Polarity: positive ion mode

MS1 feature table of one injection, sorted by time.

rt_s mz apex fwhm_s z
113 298.557 2.4e1 4 -
113 667.063 1.5e1 3 -
114 166.058 4.4e1 5 -
114 189.949 3.9e1 3 -
114 666.037 2.6e1 4 -
114 241.147 4.1e1 7 -
114 217.948 2.4e1 5 -
116 142.042 2.6e1 4 -
118 133.096 2.3e1 4 -
118 121.060 2.0e1 3 -
119 633.145 2.0e1 3 -
120 247.128 3.3e1 6 -
120 128.949 3.0e1 7 -
122 116.068 4.0e1 3 -
123 133.101 6.0e1 4 -
123 193.121 1.5e1 3 -
125 239.091 2.7e1 3 -
125 114.963 1.8e1 5 -
126 261.137 4.3e1 3 -
126 346.106 4.6e1 4 -
126 246.134 1.5e1 4 -
127 145.931 1.3e1 3 -
127 322.075 1.3e1 4 -
127 316.142 1.6e1 3 -
128 153.012 1.7e1 4 -
129 422.099 5.1e1 3 -
130 145.924 1.3e1 5 -
131 261.140 7.3e1 3 -
133 568.122 5.2e1 3 -
133 317.169 1.4e1 5 -
133 130.963 5.7e1 18 -
133 299.065 1.4e1 4 -
134 268.098 2.9e1 4 -
134 269.102 2.8e1 4 -
136 203.133 4.9e1 4 -
137 206.090 1.2e1 3 -
137 209.042 1.7e1 3 -
139 538.114 2.4e1 5 -
139 356.009 1.8e1 4 -
140 130.965 3.8e1 11 -
